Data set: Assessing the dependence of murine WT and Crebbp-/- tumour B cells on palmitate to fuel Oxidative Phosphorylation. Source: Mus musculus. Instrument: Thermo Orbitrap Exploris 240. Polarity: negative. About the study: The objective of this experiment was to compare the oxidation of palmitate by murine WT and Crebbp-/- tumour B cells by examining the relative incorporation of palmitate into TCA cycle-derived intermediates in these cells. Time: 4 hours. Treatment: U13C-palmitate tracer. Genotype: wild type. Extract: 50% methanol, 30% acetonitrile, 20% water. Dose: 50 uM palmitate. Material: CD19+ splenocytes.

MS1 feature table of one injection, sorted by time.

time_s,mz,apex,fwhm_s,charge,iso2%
385,460.145,4.6e4,17,-,-
385,408.899,3.2e4,7,-,-
386,158.040,1.5e5,9,-,-
386,132.946,1.2e5,21,-,-
386,278.938,4.1e4,15,-,-
386,439.876,3.6e4,9,-,-
388,247.061,5.6e5,27,-,-
388,162.842,6.8e4,10,-,-
388,352.064,4.9e4,17,-,-
388,199.954,4.9e4,19,-,-
388,391.026,4.4e4,7,-,-
388,355.919,4.1e4,21,-,-
388,120.067,3.6e4,10,-,-
388,236.096,3.5e4,17,-,-
389,111.020,1.8e5,8,-,-
389,784.150,9.7e4,9,-,-
389,290.062,6.0e4,7,-,-
389,354.060,5.5e4,18,-,-
389,243.062,4.5e4,5,-,-
390,199.805,5.5e5,6,-,-
390,160.842,5.0e5,5,-,-
390,136.892,3.2e5,4,-,-
390,106.041,2.6e5,7,-,-
390,135.895,1.2e5,4,-,-
390,251.945,9.8e4,20,-,-
390,222.080,4.2e4,25,-,-
390,407.162,4.0e4,6,-,-
390,460.067,3.5e4,11,-,-
391,198.072,1.1e5,10,-,-
391,659.332,4.4e4,7,-,-
392,196.075,3.1e5,10,-,-
392,250.050,1.3e5,28,-,-
392,146.082,1.1e5,10,-,-
392,498.990,5.0e4,9,-,-
392,331.480,3.3e4,10,-,-
393,140.976,2.8e5,14,-,-
393,87.973,1.4e5,14,-,-
393,144.970,1.2e5,12,-,-
393,96.972,7.7e4,12,-,-
393,248.979,5.7e4,14,-,-
393,301.983,5.6e4,9,-,-
393,840.003,5.2e4,9,-,-
393,462.989,4.9e4,10,-,-
393,697.330,4.4e4,11,-,-
393,782.340,4.2e4,8,-,-
393,658.665,3.8e4,7,-,-
393,106.923,3.4e4,8,-,-
393,804.002,3.4e4,6,-,-
393,252.942,3.5e5,22,-,-
393,96.968,9.3e4,11,-,-
393,695.999,7.6e4,6,-,-
393,693.336,7.5e4,7,-,-
393,74.940,5.4e4,13,-,-
393,250.976,4.0e4,12,-,-
394,254.939,1.4e5,21,-,-
394,197.973,1.3e5,14,-,-
394,694.667,1.0e5,8,-,-
394,329.483,7.9e4,8,-,-
394,145.051,7.5e4,27,-,-
394,837.341,6.7e4,8,-,-
394,838.672,6.1e4,8,-,-
394,839.338,5.9e4,6,-,-
394,123.949,5.4e4,14,-,-
394,330.481,5.3e4,9,-,-
394,356.983,5.2e4,9,-,-
394,303.980,4.9e4,8,-,-
394,499.656,4.7e4,6,-,-
394,783.006,4.7e4,8,-,-
394,659.057,3.7e4,16,-,-
394,460.992,3.7e4,6,-,-
394,642.995,3.3e4,8,-,-
394,169.060,3.3e4,12,-,-
395,198.954,4.4e5,22,-,-
395,70.946,3.0e5,14,-,-
395,142.973,2.9e5,13,-,-
395,195.976,2.6e5,14,-,-
395,72.943,2.5e5,13,-,-
395,193.979,1.7e5,13,-,-
395,89.970,9.9e4,14,-,-
395,695.333,7.8e4,9,-,-
395,328.484,6.2e4,11,-,-
395,253.942,5.9e4,20,-,-
395,802.006,5.8e4,6,-,-
395,836.675,5.6e4,6,-,-
395,286.880,5.5e4,11,-,-
395,354.986,5.0e4,10,-,-
395,498.325,4.8e4,9,-,-
395,170.046,4.8e4,98,-,-
395,783.672,4.6e4,6,-,-
395,801.339,4.3e4,6,-,-
395,409.986,4.3e4,12,-,-
395,108.920,4.2e4,12,-,-
395,197.022,4.2e4,15,-,-
395,676.999,4.0e4,5,-,-
395,784.336,4.0e4,6,-,-
395,785.668,4.0e4,7,-,-
395,835.344,3.6e4,4,-,-
396,112.986,6.1e5,17,-,-
396,162.982,2.1e5,20,-,-
396,213.077,1.4e5,26,-,-
396,197.958,1.3e5,20,-,-
396,133.052,1.2e5,12,-,-
396,838.007,1.1e5,7,-,-
396,105.019,8.0e4,15,-,-
396,696.664,7.6e4,9,-,-
396,694.001,7.1e4,9,-,-
396,165.021,6.0e4,17,-,-
396,355.984,5.7e4,11,-,-
396,125.946,5.7e4,13,-,-
396,216.965,4.3e4,21,-,-
396,464.986,3.3e4,9,-,-
396,517.989,3.2e4,8,-,-
397,128.035,3.5e5,22,-,-
397,112.999,2.4e5,18,-,-
397,183.082,1.7e5,13,-,-
397,131.035,1.5e5,86,-,-
397,102.020,1.5e5,17,-,-
397,346.891,9.7e4,18,-,-
397,118.993,9.6e4,16,-,-
397,127.015,9.0e4,29,-,-
397,142.051,6.2e4,347,-,-
397,348.888,4.7e4,15,-,-
397,108.029,4.4e4,7,-,-
397,200.951,3.9e4,18,-,-
397,199.970,3.9e4,13,-,-
397,144.067,3.8e4,34,-,-
397,100.971,3.6e4,16,-,-
397,288.877,3.5e4,13,-,-
398,211.001,4.8e5,7,-,-
398,88.004,4.1e5,19,-,-
398,117.019,3.8e5,25,-,-
398,129.056,2.2e5,77,-,-
398,119.035,1.6e5,20,-,-
398,128.892,1.6e5,18,-,-
398,116.035,1.5e5,17,-,-
398,234.931,1.5e5,23,-,-
398,130.889,1.3e5,20,-,-
398,132.886,6.0e4,18,-,-
398,156.030,3.3e4,12,-,-
399,306.013,5.3e5,6,-,-
399,378.134,3.1e5,5,-,-
399,115.040,2.5e5,248,-,-
399,406.902,1.7e5,5,-,-
399,118.051,1.3e5,6,-,-
399,390.885,1.0e5,6,-,-
399,77.016,9.3e4,27,-,-
399,72.993,8.4e4,27,-,-
399,164.039,8.0e4,4,-,-
399,90.019,7.5e4,21,-,-
399,380.905,7.4e4,4,-,-
399,434.893,6.8e4,5,-,-
399,392.882,6.3e4,4,-,-
399,440.872,5.2e4,6,-,-
399,305.019,5.0e4,6,-,-
399,307.166,5.0e4,54,-,-
399,144.030,4.2e4,18,-,-
399,154.051,4.0e4,154,-,-
399,332.923,3.7e4,6,-,-
399,127.051,3.7e4,7,-,-
399,174.077,3.4e4,7,-,-
399,141.020,3.3e4,19,-,-
400,209.934,5.4e5,7,-,-
400,457.145,5.4e5,8,-,-
400,135.030,3.8e5,8,-,-
400,515.104,3.7e5,7,1,76
400,336.898,2.7e5,6,-,-
400,459.142,2.6e5,8,1,-
400,363.971,2.5e5,6,-,-
400,157.037,2.4e5,7,-,-
400,361.974,2.2e5,6,-,-
400,211.931,2.2e5,7,-,-
400,74.025,1.9e5,61,-,-
400,167.021,1.3e5,5,-,-
400,573.062,1.3e5,6,-,-
400,308.010,1.1e5,6,-,-
400,92.035,9.3e4,39,-,-
400,365.968,8.5e4,5,-,-
400,238.128,8.0e4,45,-,-
400,421.930,8.0e4,5,-,-
400,670.229,7.4e4,9,-,-
400,419.933,6.8e4,5,-,-
400,316.902,6.7e4,5,-,-
400,519.097,6.2e4,6,-,-
400,239.004,6.1e4,5,-,-
400,181.029,5.8e4,6,-,-
400,786.148,5.6e4,6,-,-
400,577.056,5.6e4,6,-,-
400,303.086,5.2e4,6,-,-
400,244.023,5.1e4,5,-,-
400,204.051,5.0e4,25,-,-
400,103.040,4.9e4,35,-,-
400,172.062,4.9e4,45,-,-
400,195.051,4.7e4,5,-,-
400,321.987,4.3e4,7,-,-
400,152.884,4.3e4,6,-,-
400,142.999,3.8e4,35,-,-
400,282.252,3.5e4,91,-,-
401,417.180,6.2e5,7,1,37
401,288.909,5.9e5,7,-,-
401,232.925,4.5e5,7,-,-
